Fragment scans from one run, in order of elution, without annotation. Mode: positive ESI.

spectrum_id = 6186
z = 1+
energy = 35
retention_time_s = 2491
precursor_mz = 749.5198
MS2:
587.505 ... 100
731.369 ... 70
713.299 ... 49
677.457 ... 17
730.341 ... 14
695.579 ... 13
478.098 ... 10
702.995 ... 9
692.252 ... 9
713.912 ... 7
559.454 ... 6
539.600 ... 6
653.198 ... 6
441.709 ... 5
493.777 ... 5
409.356 ... 5
611.442 ... 5
717.047 ... 5
581.349 ... 4
699.963 ... 4
536.788 ... 4
319.383 ... 4

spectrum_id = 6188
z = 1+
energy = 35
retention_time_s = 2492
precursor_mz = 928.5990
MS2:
587.394 ... 100
569.496 ... 16
731.285 ... 7
337.260 ... 4

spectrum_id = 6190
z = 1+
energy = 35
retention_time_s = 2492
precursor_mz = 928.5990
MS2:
587.453 ... 100
588.356 ... 33
569.291 ... 14
911.364 ... 8
749.084 ... 7
848.426 ... 6
517.295 ... 6
893.559 ... 6
535.340 ... 5
877.838 ... 5
847.334 ... 5
337.376 ... 4
747.715 ... 4
495.210 ... 4
644.741 ... 4
429.135 ... 4
894.598 ... 4
910.346 ... 4
578.563 ... 3
478.344 ... 3
875.526 ... 3
642.128 ... 3

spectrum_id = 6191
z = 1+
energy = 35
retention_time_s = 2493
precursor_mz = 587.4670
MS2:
569.398 ... 100
495.398 ... 36
513.479 ... 15
489.367 ... 14
477.306 ... 13
475.491 ... 12
503.417 ... 7
461.319 ... 6
551.515 ... 5
517.333 ... 5
531.433 ... 5
337.349 ... 5
383.372 ... 4
463.310 ... 4
339.326 ... 4
449.405 ... 4
459.508 ... 3
447.280 ... 3
233.229 ... 3
213.106 ... 3
457.362 ... 3
471.279 ... 3

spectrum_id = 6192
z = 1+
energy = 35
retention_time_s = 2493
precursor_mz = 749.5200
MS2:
731.426 ... 100
587.600 ... 81
730.304 ... 20
671.527 ... 13
533.201 ... 13
607.008 ... 12
713.378 ... 11
481.008 ... 11
695.388 ... 11
681.339 ... 10
451.315 ... 10
492.990 ... 9
507.494 ... 9
611.761 ... 8
635.481 ... 8
677.532 ... 8
548.963 ... 8
732.960 ... 7
707.945 ... 7
469.071 ... 7
371.243 ... 6
471.121 ... 6

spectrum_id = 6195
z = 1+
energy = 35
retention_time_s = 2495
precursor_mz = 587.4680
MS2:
569.441 ... 100
495.414 ... 34
513.492 ... 15
477.487 ... 11
475.373 ... 11
489.473 ... 10
503.336 ... 10
531.483 ... 6
517.345 ... 6
551.549 ... 4
463.402 ... 4
447.381 ... 4
389.282 ... 4
461.405 ... 4
415.457 ... 4
309.261 ... 4
431.211 ... 4
375.417 ... 4
231.211 ... 4
457.462 ... 3
339.295 ... 3
365.297 ... 3

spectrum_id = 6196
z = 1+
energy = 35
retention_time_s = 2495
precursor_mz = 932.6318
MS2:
653.444 ... 100
683.443 ... 36
591.317 ... 19
681.485 ... 16
655.456 ... 16
771.560 ... 12
571.576 ... 4
913.743 ... 4
717.106 ... 3

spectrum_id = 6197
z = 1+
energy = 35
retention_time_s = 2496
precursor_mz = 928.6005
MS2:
587.359 ... 100
588.455 ... 15
569.461 ... 12
433.282 ... 9
847.309 ... 9
731.392 ... 8
454.009 ... 8
855.527 ... 8
899.699 ... 7
617.456 ... 7
621.325 ... 7
881.648 ... 6
910.142 ... 6
475.493 ... 6
911.625 ... 6
750.854 ... 6
425.278 ... 6
733.501 ... 5
496.348 ... 5
746.644 ... 5
688.334 ... 5
695.665 ... 5

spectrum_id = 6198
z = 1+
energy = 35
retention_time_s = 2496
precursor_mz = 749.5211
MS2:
731.420 ... 100
587.503 ... 94
713.465 ... 28
730.797 ... 25
677.519 ... 18
695.148 ... 13
653.623 ... 13
543.357 ... 12
681.052 ... 11
267.329 ... 10
629.203 ... 10
689.315 ... 9
303.244 ... 9
630.585 ... 8
632.948 ... 7
415.297 ... 6
478.458 ... 6
423.093 ... 6
581.224 ... 6
458.127 ... 6
369.142 ... 6
364.308 ... 6

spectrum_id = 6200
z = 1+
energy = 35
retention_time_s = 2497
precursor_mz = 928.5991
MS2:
587.404 ... 100
569.403 ... 16
731.261 ... 7

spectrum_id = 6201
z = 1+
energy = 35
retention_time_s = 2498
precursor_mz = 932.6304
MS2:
653.313 ... 100
683.312 ... 42
655.455 ... 16
681.455 ... 11
590.694 ... 9
573.557 ... 7
491.384 ... 6
405.083 ... 6
591.336 ... 6
913.903 ... 6
771.518 ... 4
735.686 ... 4
717.780 ... 4

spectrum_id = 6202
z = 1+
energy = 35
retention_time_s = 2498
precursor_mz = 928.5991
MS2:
587.358 ... 100
588.424 ... 49
893.407 ... 14
569.433 ... 11
695.449 ... 8
910.796 ... 7
477.731 ... 7
570.186 ... 6
731.573 ... 6
463.372 ... 6
605.758 ... 5
847.761 ... 5
337.372 ... 5
908.976 ... 5
911.578 ... 4
433.229 ... 4
495.375 ... 4
839.830 ... 4
874.730 ... 3
389.451 ... 3

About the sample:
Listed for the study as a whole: Physcomitrium patens, blank sample
Instrument: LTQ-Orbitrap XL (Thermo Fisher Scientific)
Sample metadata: tissue: gametophore; strain: Gransden; treatment: 18O treatment
Project: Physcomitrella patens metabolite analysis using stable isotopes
